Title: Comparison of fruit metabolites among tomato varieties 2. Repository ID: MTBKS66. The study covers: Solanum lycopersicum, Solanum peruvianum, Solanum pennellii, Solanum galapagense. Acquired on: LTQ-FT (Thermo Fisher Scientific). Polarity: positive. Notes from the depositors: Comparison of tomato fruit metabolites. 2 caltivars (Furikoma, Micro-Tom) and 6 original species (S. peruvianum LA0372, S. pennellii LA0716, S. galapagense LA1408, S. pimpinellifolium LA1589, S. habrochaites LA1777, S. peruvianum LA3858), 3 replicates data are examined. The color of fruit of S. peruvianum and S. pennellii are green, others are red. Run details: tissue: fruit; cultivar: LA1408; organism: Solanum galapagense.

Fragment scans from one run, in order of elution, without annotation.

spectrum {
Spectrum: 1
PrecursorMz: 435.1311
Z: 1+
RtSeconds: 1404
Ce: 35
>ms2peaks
273.111 (100%)
}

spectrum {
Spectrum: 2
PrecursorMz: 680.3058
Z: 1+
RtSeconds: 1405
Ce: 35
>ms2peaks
464.189 (4%)
465.322 (11%)
491.225 (10%)
509.109 (7%)
522.234 (7%)
523.231 (23%)
604.096 (4%)
612.165 (6%)
630.169 (13%)
644.278 (6%)
648.160 (100%)
}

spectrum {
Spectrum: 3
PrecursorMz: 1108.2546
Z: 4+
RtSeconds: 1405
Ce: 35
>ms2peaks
1042.419 (5%)
1046.654 (12%)
1050.839 (6%)
1066.159 (7%)
1067.883 (12%)
1070.235 (19%)
1070.969 (6%)
1072.061 (11%)
1074.774 (29%)
1079.053 (22%)
1384.275 (5%)
1388.907 (7%)
1394.968 (18%)
1400.219 (8%)
1400.863 (39%)
1420.228 (9%)
1421.395 (4%)
1426.580 (6%)
1429.159 (4%)
1432.533 (14%)
1433.261 (6%)
1438.450 (100%)
}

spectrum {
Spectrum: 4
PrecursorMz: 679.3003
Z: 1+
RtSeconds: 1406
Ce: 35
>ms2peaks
401.257 (5%)
464.224 (18%)
490.161 (14%)
508.022 (8%)
522.208 (31%)
603.215 (5%)
611.307 (5%)
629.199 (10%)
643.159 (7%)
647.164 (100%)
}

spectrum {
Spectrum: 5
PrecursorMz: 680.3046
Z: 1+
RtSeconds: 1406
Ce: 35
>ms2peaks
465.254 (13%)
491.201 (12%)
509.131 (6%)
522.148 (7%)
523.162 (27%)
604.073 (4%)
612.338 (5%)
630.314 (11%)
644.195 (8%)
648.152 (100%)
}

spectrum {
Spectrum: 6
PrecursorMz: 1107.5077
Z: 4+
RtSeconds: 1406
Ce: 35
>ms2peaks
1046.085 (5%)
1050.325 (6%)
1067.430 (8%)
1069.978 (37%)
1071.683 (19%)
1074.293 (27%)
1078.705 (38%)
1343.388 (8%)
1357.245 (8%)
1365.984 (5%)
1377.617 (6%)
1381.167 (5%)
1382.913 (8%)
1388.292 (6%)
1394.249 (16%)
1395.151 (7%)
1399.873 (19%)
1400.516 (14%)
1419.527 (5%)
1432.032 (26%)
1437.786 (100%)
1438.761 (7%)
}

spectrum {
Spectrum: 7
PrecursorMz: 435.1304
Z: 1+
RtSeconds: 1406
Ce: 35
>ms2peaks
273.137 (100%)
}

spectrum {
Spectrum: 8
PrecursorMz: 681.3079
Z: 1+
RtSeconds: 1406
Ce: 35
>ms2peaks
464.172 (5%)
465.343 (8%)
466.359 (11%)
491.185 (5%)
492.252 (11%)
510.022 (7%)
522.236 (6%)
523.144 (11%)
524.163 (28%)
605.174 (4%)
613.262 (7%)
631.185 (15%)
645.231 (9%)
648.743 (30%)
649.379 (100%)
663.290 (4%)
}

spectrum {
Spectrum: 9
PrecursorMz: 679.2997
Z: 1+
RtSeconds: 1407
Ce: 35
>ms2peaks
401.190 (4%)
464.244 (16%)
490.076 (12%)
508.104 (9%)
522.147 (32%)
603.164 (4%)
611.265 (6%)
629.211 (13%)
643.159 (8%)
647.181 (100%)
}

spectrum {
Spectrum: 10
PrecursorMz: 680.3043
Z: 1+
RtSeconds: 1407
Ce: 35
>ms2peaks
464.234 (4%)
465.291 (11%)
491.219 (9%)
509.045 (5%)
522.097 (8%)
523.094 (24%)
604.319 (4%)
612.324 (5%)
630.305 (11%)
644.220 (6%)
648.124 (100%)
}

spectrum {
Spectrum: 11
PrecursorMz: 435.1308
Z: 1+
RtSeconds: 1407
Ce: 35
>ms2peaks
273.066 (100%)
}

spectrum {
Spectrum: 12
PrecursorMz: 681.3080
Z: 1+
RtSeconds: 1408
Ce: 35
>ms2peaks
465.231 (6%)
466.206 (8%)
492.249 (6%)
510.064 (5%)
523.162 (10%)
524.158 (21%)
631.250 (9%)
645.101 (7%)
649.157 (100%)
}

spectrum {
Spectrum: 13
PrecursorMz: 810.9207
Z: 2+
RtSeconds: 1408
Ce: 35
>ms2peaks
666.025 (12%)
679.824 (29%)
680.457 (24%)
722.567 (12%)
727.674 (5%)
736.566 (100%)
737.382 (10%)
787.814 (10%)
788.599 (11%)
793.190 (7%)
801.542 (5%)
994.416 (4%)
1065.498 (8%)
1164.589 (15%)
1165.607 (9%)
1221.518 (7%)
1222.475 (4%)
}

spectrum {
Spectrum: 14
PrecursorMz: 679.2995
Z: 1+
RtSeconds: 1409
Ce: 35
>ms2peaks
464.181 (16%)
490.109 (14%)
508.022 (7%)
522.234 (30%)
603.341 (4%)
611.219 (5%)
629.207 (13%)
643.256 (8%)
647.189 (100%)
}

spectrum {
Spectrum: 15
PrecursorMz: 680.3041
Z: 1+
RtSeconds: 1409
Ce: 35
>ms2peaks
464.162 (5%)
465.185 (14%)
491.136 (11%)
509.162 (5%)
522.096 (7%)
523.134 (27%)
612.310 (5%)
630.146 (13%)
644.095 (6%)
648.113 (100%)
}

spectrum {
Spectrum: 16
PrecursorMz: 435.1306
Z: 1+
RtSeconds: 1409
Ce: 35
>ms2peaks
273.100 (100%)
}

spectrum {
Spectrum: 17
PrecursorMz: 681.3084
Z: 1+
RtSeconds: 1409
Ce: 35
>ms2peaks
465.357 (7%)
466.268 (9%)
492.208 (8%)
510.100 (5%)
523.102 (10%)
524.125 (20%)
605.182 (5%)
613.206 (4%)
631.206 (12%)
645.162 (9%)
649.210 (100%)
}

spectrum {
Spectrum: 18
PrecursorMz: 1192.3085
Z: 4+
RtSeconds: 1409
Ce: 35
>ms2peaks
1135.620 (18%)
1155.440 (4%)
1159.266 (6%)
1163.831 (32%)
1437.926 (9%)
1475.749 (11%)
1476.382 (23%)
1508.211 (6%)
1513.997 (100%)
1551.399 (20%)
1555.197 (6%)
}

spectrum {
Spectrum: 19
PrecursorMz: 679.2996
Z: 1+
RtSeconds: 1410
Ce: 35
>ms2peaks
401.234 (6%)
464.256 (17%)
490.206 (16%)
508.015 (8%)
522.150 (29%)
603.263 (5%)
611.096 (5%)
629.207 (14%)
643.134 (6%)
647.149 (100%)
}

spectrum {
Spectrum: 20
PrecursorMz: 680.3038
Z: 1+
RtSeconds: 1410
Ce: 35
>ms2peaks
464.140 (6%)
465.183 (12%)
491.238 (10%)
509.165 (7%)
522.180 (6%)
523.165 (25%)
612.159 (6%)
630.177 (15%)
644.332 (6%)
648.158 (100%)
}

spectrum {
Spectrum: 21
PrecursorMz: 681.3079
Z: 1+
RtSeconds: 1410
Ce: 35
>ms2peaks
465.265 (5%)
466.258 (9%)
491.223 (4%)
492.248 (10%)
510.007 (6%)
523.156 (10%)
524.201 (19%)
605.333 (5%)
613.287 (4%)
631.147 (12%)
645.209 (8%)
648.254 (7%)
649.266 (100%)
}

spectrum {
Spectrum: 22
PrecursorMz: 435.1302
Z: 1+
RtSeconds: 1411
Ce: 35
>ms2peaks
273.082 (100%)
}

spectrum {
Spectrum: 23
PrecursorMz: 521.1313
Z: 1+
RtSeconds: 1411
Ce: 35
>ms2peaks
153.015 (4%)
273.083 (100%)
297.092 (6%)
315.094 (9%)
339.179 (5%)
381.117 (6%)
484.992 (8%)
503.025 (14%)
}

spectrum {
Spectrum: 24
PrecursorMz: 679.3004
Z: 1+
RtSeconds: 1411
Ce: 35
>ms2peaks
401.229 (5%)
464.160 (18%)
490.143 (15%)
508.089 (9%)
522.161 (32%)
603.223 (4%)
611.332 (6%)
629.211 (12%)
643.112 (8%)
647.217 (100%)
661.111 (5%)
}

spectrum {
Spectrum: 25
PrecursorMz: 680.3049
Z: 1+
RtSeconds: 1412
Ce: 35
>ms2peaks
464.180 (6%)
465.213 (16%)
490.158 (4%)
491.162 (14%)
508.982 (8%)
522.184 (7%)
523.224 (30%)
604.230 (6%)
612.226 (7%)
630.182 (15%)
644.129 (9%)
647.708 (27%)
648.309 (100%)
}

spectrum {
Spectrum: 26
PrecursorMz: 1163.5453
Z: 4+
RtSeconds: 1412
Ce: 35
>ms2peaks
1103.045 (10%)
1107.287 (14%)
1126.884 (9%)
1130.942 (19%)
1135.450 (28%)
1136.160 (5%)
1419.199 (5%)
1438.003 (16%)
1452.904 (5%)
1464.461 (5%)
1470.152 (15%)
1471.019 (5%)
1475.449 (4%)
1476.265 (100%)
1477.092 (9%)
1507.672 (11%)
1513.408 (29%)
1514.079 (11%)
}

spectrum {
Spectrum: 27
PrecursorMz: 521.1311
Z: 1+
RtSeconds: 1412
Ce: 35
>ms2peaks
153.054 (4%)
273.053 (100%)
297.160 (5%)
315.186 (9%)
381.192 (7%)
485.028 (8%)
502.963 (14%)
}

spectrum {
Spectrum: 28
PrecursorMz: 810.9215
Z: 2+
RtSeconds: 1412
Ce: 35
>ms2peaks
666.082 (10%)
680.033 (45%)
722.573 (9%)
727.678 (5%)
736.553 (100%)
737.500 (6%)
788.018 (15%)
793.188 (5%)
1065.479 (7%)
1164.449 (16%)
1165.511 (10%)
1221.459 (6%)
}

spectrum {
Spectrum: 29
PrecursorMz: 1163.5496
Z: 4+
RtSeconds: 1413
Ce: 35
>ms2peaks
1081.853 (9%)
1089.366 (7%)
1098.501 (10%)
1102.599 (8%)
1107.197 (13%)
1123.706 (10%)
1126.557 (12%)
1127.326 (9%)
1128.316 (22%)
1130.929 (33%)
1135.495 (66%)
1419.602 (15%)
1432.443 (15%)
1438.089 (47%)
1457.360 (7%)
1470.038 (33%)
1470.868 (21%)
1475.804 (76%)
1476.553 (100%)
1508.127 (12%)
1513.203 (27%)
1513.851 (79%)
}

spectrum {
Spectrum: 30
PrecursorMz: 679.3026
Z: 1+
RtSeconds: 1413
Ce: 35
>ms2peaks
401.196 (6%)
464.197 (16%)
490.227 (14%)
508.051 (8%)
522.168 (33%)
611.280 (6%)
629.214 (13%)
643.181 (9%)
647.221 (100%)
}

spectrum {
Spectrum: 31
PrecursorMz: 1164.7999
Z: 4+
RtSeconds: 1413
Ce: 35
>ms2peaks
1102.986 (9%)
1107.533 (20%)
1124.590 (10%)
1126.933 (17%)
1128.722 (20%)
1130.992 (14%)
1135.662 (42%)
1136.415 (8%)
1400.598 (12%)
1414.100 (8%)
1419.854 (12%)
1420.694 (9%)
1432.377 (10%)
1438.169 (29%)
1438.857 (15%)
1470.429 (20%)
1471.240 (11%)
1476.401 (100%)
1477.045 (68%)
1508.270 (18%)
1513.696 (50%)
1514.490 (38%)
}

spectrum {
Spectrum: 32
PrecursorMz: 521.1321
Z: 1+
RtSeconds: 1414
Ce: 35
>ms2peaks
273.065 (100%)
297.189 (5%)
315.156 (9%)
339.174 (4%)
381.073 (6%)
485.086 (8%)
503.006 (15%)
}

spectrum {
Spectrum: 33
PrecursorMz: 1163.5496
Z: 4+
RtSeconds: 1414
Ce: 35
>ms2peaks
1086.838 (4%)
1098.027 (8%)
1106.697 (7%)
1123.384 (4%)
1126.260 (10%)
1127.886 (6%)
1130.677 (20%)
1137.966 (5%)
1393.680 (5%)
1399.906 (6%)
1413.083 (5%)
1437.458 (14%)
1445.565 (4%)
1458.415 (4%)
1460.407 (5%)
1468.488 (4%)
1469.788 (15%)
1473.206 (6%)
1475.688 (100%)
1479.045 (4%)
1513.025 (31%)
1736.290 (5%)
}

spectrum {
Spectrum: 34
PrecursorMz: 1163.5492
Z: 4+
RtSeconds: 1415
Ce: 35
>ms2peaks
1086.884 (5%)
1102.398 (7%)
1107.108 (9%)
1122.019 (6%)
1128.274 (5%)
1130.809 (19%)
1135.251 (50%)
1375.490 (5%)
1394.207 (5%)
1396.672 (5%)
1419.095 (7%)
1431.937 (13%)
1437.874 (29%)
1457.199 (8%)
1469.728 (15%)
1470.484 (7%)
1475.617 (22%)
1476.302 (100%)
1501.431 (8%)
1507.483 (19%)
1513.329 (43%)
1514.153 (11%)
}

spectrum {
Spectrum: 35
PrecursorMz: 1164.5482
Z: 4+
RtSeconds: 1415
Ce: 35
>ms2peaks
1107.441 (7%)
1122.378 (5%)
1124.398 (4%)
1126.791 (7%)
1130.954 (10%)
1131.558 (12%)
1135.358 (14%)
1136.245 (6%)
1400.204 (6%)
1432.776 (6%)
1438.238 (22%)
1464.529 (7%)
1469.930 (8%)
1470.673 (13%)
1476.455 (100%)
1502.209 (5%)
1507.917 (11%)
1508.703 (5%)
1513.701 (49%)
}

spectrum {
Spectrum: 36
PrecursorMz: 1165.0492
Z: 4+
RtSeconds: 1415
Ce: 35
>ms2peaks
1103.605 (10%)
1107.369 (7%)
1124.688 (7%)
1127.132 (19%)
1128.887 (9%)
1131.268 (27%)
1132.127 (10%)
1135.624 (33%)
1136.380 (20%)
1395.315 (7%)
1400.704 (7%)
1420.104 (14%)
1432.605 (9%)
1438.408 (23%)
1439.179 (9%)
1470.338 (11%)
1471.266 (12%)
1476.303 (47%)
1477.123 (100%)
1508.645 (19%)
1514.133 (66%)
1515.054 (16%)
}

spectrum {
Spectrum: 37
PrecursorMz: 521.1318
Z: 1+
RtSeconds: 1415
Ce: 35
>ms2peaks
153.019 (4%)
273.063 (100%)
297.193 (5%)
315.167 (8%)
339.142 (4%)
381.143 (7%)
485.049 (8%)
503.026 (13%)
}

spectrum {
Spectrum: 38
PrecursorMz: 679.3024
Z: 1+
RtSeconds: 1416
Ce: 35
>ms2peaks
401.149 (5%)
464.234 (18%)
490.118 (14%)
508.003 (9%)
522.242 (36%)
603.278 (6%)
611.311 (4%)
619.178 (5%)
629.145 (16%)
643.107 (7%)
647.183 (100%)
661.188 (4%)
}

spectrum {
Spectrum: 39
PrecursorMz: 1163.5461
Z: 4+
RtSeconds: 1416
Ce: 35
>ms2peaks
1102.750 (9%)
1106.990 (8%)
1113.228 (4%)
1128.359 (7%)
1130.739 (15%)
1135.287 (27%)
1419.289 (11%)
1420.037 (4%)
1431.715 (5%)
1432.454 (7%)
1437.371 (6%)
1437.994 (15%)
1457.300 (7%)
1463.935 (6%)
1469.414 (5%)
1470.187 (14%)
1475.947 (100%)
1476.698 (5%)
1507.517 (11%)
1513.355 (54%)
}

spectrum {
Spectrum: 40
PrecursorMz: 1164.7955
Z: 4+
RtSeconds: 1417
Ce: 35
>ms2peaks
1103.012 (4%)
1107.525 (11%)
1128.631 (6%)
1131.237 (15%)
1135.807 (25%)
1400.550 (6%)
1420.039 (7%)
1432.660 (5%)
1438.349 (15%)
1439.049 (4%)
1457.737 (5%)
1458.746 (4%)
1469.914 (6%)
1470.936 (19%)
1476.700 (100%)
1508.070 (7%)
1513.866 (30%)
1514.553 (18%)
}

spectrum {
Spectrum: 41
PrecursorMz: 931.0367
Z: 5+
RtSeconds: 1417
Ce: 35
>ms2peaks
885.529 (8%)
902.912 (5%)
905.048 (6%)
908.368 (18%)
1078.210 (4%)
1094.169 (8%)
1098.133 (4%)
1098.927 (4%)
1099.883 (5%)
1102.493 (8%)
1106.499 (19%)
1107.258 (34%)
1122.678 (7%)
1123.478 (6%)
1126.384 (13%)
1128.125 (10%)
1130.737 (41%)
1131.529 (7%)
1134.952 (100%)
1135.727 (40%)
}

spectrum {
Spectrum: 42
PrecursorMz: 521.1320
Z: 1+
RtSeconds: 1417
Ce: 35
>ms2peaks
273.136 (100%)
297.176 (5%)
315.015 (8%)
381.056 (6%)
485.031 (7%)
503.027 (13%)
}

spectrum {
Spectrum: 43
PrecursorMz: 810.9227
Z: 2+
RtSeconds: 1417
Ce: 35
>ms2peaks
666.043 (16%)
680.067 (49%)
722.610 (13%)
727.582 (6%)
736.552 (100%)
737.423 (10%)
787.879 (11%)
788.641 (10%)
793.497 (6%)
1065.429 (7%)
1164.525 (18%)
1165.577 (10%)
1221.463 (9%)
1222.550 (4%)
}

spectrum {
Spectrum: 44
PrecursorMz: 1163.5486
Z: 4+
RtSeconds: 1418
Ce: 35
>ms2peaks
1078.567 (6%)
1102.905 (6%)
1124.010 (5%)
1126.638 (8%)
1128.199 (9%)
1130.738 (32%)
1135.128 (29%)
1404.832 (4%)
1419.586 (5%)
1426.195 (5%)
1431.756 (7%)
1432.467 (5%)
1437.828 (27%)
1456.838 (7%)
1460.688 (5%)
1469.862 (18%)
1470.750 (5%)
1475.234 (24%)
1476.057 (100%)
1507.701 (9%)
1513.235 (59%)
1514.138 (10%)
}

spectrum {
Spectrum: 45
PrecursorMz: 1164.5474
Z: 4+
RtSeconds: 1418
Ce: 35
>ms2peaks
1079.297 (5%)
1100.296 (5%)
1107.338 (6%)
1124.476 (7%)
1126.437 (8%)
1128.592 (9%)
1130.306 (4%)
1131.337 (8%)
1135.750 (36%)
1419.743 (14%)
1426.996 (5%)
1431.863 (6%)
1438.250 (25%)
1438.968 (5%)
1457.598 (6%)
1470.236 (13%)
1471.016 (5%)
1475.680 (13%)
1476.550 (100%)
1508.249 (6%)
1513.663 (43%)
1514.584 (9%)
}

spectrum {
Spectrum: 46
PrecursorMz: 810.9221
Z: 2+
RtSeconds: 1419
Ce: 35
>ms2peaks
666.075 (13%)
679.866 (31%)
680.484 (22%)
722.532 (14%)
727.675 (8%)
736.514 (100%)
737.479 (10%)
787.763 (11%)
788.573 (11%)
793.147 (6%)
1065.471 (8%)
1164.540 (16%)
1165.551 (10%)
1221.487 (7%)
1222.529 (5%)
}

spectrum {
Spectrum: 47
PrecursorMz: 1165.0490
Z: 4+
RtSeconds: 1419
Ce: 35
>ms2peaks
1103.061 (8%)
1108.068 (8%)
1124.452 (6%)
1127.109 (9%)
1128.565 (12%)
1131.476 (23%)
1135.851 (29%)
1400.915 (6%)
1419.803 (5%)
1420.544 (9%)
1432.531 (6%)
1438.398 (16%)
1439.072 (16%)
1457.316 (6%)
1470.777 (14%)
1471.464 (8%)
1476.142 (27%)
1477.052 (100%)
1508.382 (14%)
1513.837 (24%)
1514.509 (36%)
1515.317 (5%)
}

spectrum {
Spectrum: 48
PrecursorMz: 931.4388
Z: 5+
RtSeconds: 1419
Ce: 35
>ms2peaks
902.784 (8%)
904.539 (4%)
908.199 (10%)
1078.567 (4%)
1102.371 (15%)
1106.290 (4%)
1106.990 (34%)
1118.305 (5%)
1123.168 (14%)
1124.017 (4%)
1126.250 (11%)
1126.952 (5%)
1127.907 (8%)
1130.303 (13%)
1130.964 (32%)
1135.145 (100%)
1475.559 (6%)
}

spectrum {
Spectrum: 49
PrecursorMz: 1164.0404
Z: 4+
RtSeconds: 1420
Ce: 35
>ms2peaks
1103.041 (11%)
1107.285 (21%)
1112.827 (9%)
1122.038 (10%)
1124.101 (15%)
1128.038 (19%)
1130.789 (17%)
1135.318 (60%)
1380.841 (15%)
1418.906 (14%)
1419.932 (11%)
1432.127 (9%)
1437.742 (28%)
1438.371 (10%)
1463.669 (8%)
1470.116 (34%)
1470.744 (16%)
1475.564 (81%)
1476.331 (100%)
1507.786 (18%)
1513.122 (60%)
1514.100 (21%)
}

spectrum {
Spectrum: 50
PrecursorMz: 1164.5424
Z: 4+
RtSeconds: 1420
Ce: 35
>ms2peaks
1098.290 (7%)
1103.080 (14%)
1107.800 (11%)
1124.311 (12%)
1126.514 (12%)
1128.890 (7%)
1130.894 (22%)
1135.215 (14%)
1135.831 (17%)
1396.761 (5%)
1400.263 (7%)
1419.497 (9%)
1426.656 (5%)
1438.056 (22%)
1438.775 (12%)
1470.109 (18%)
1470.794 (21%)
1476.118 (100%)
1476.871 (56%)
1513.384 (31%)
1514.025 (31%)
1514.878 (7%)
}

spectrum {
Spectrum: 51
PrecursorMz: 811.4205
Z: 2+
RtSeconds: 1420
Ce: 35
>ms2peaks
665.952 (7%)
666.604 (13%)
680.268 (45%)
681.014 (16%)
723.019 (15%)
728.549 (5%)
736.443 (25%)
737.083 (100%)
788.575 (26%)
793.320 (7%)
794.213 (7%)
802.068 (5%)
1066.469 (7%)
1164.544 (7%)
1165.486 (14%)
1166.521 (6%)
1222.549 (10%)
1223.579 (4%)
}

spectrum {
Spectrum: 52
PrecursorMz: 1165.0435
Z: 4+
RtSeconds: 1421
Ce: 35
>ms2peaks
1103.583 (10%)
1108.092 (11%)
1124.488 (14%)
1127.219 (10%)
1131.432 (16%)
1135.813 (30%)
1400.794 (13%)
1420.249 (15%)
1432.921 (14%)
1438.305 (9%)
1439.001 (22%)
1458.371 (8%)
1465.018 (9%)
1470.444 (20%)
1471.462 (12%)
1475.734 (9%)
1476.689 (100%)
1477.341 (52%)
1507.903 (10%)
1508.749 (10%)
1514.088 (36%)
1514.763 (30%)
}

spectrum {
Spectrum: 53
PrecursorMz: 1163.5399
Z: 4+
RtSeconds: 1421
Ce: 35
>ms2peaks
1069.541 (7%)
1073.200 (5%)
1102.164 (4%)
1126.268 (7%)
1127.745 (10%)
1130.480 (11%)
1134.986 (21%)
1393.654 (4%)
1412.807 (4%)
1418.924 (12%)
1431.364 (9%)
1437.307 (11%)
1444.153 (5%)
1469.104 (6%)
1469.770 (4%)
1475.340 (100%)
1501.182 (6%)
1501.936 (5%)
1506.851 (15%)
1512.611 (54%)
1513.418 (4%)
}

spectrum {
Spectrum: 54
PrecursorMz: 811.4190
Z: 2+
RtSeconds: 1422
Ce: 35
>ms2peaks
666.188 (15%)
666.943 (4%)
680.360 (58%)
681.304 (4%)
722.941 (18%)
736.769 (100%)
737.524 (32%)
788.511 (20%)
793.543 (9%)
802.188 (4%)
995.440 (5%)
1065.452 (6%)
1066.424 (8%)
1164.696 (11%)
1165.546 (17%)
1166.506 (6%)
1222.665 (8%)
}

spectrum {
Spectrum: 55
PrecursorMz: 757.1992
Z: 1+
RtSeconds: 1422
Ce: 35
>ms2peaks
293.077 (61%)
303.166 (100%)
345.116 (9%)
431.376 (8%)
432.383 (5%)
464.954 (16%)
594.358 (39%)
713.584 (5%)
738.675 (9%)
}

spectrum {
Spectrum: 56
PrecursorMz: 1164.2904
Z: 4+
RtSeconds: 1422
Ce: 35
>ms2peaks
1098.484 (10%)
1102.879 (11%)
1107.422 (9%)
1126.604 (16%)
1128.189 (8%)
1130.960 (29%)
1135.229 (25%)
1419.307 (10%)
1426.615 (13%)
1438.137 (24%)
1457.319 (10%)
1464.460 (8%)
1469.582 (16%)
1470.483 (22%)
1475.085 (12%)
1475.929 (100%)
1476.574 (76%)
1501.591 (9%)
1507.390 (14%)
1513.120 (44%)
1513.794 (58%)
1514.599 (9%)
}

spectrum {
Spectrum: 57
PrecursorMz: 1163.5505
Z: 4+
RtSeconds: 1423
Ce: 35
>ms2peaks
1078.530 (10%)
1106.942 (23%)
1119.592 (13%)
1122.254 (12%)
1125.738 (11%)
1130.424 (41%)
1134.734 (31%)
1145.513 (23%)
1342.809 (16%)
1397.900 (13%)
1431.819 (13%)
1435.459 (12%)
1437.396 (69%)
1441.218 (19%)
1469.292 (65%)
1475.071 (69%)
1475.743 (100%)
1492.331 (11%)
1494.375 (10%)
1506.563 (11%)
1512.698 (83%)
1525.550 (11%)
}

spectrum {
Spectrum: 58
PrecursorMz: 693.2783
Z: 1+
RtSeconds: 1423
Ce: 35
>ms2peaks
401.253 (5%)
478.336 (17%)
504.222 (21%)
521.897 (7%)
536.191 (45%)
601.251 (12%)
625.229 (6%)
633.109 (17%)
643.180 (12%)
657.180 (7%)
661.167 (100%)
675.148 (7%)
}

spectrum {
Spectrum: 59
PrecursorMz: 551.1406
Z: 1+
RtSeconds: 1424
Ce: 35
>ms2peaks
303.127 (100%)
327.061 (5%)
345.133 (9%)
369.136 (4%)
383.091 (4%)
411.171 (5%)
514.997 (8%)
533.027 (16%)
}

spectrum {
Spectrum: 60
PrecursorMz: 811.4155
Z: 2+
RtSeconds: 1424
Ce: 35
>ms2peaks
666.241 (16%)
667.008 (5%)
680.238 (53%)
680.958 (15%)
723.050 (13%)
736.765 (100%)
737.512 (33%)
788.499 (22%)
789.485 (4%)
793.835 (11%)
1066.494 (5%)
1164.500 (9%)
1165.496 (20%)
1166.443 (6%)
1221.584 (4%)
1222.542 (9%)
}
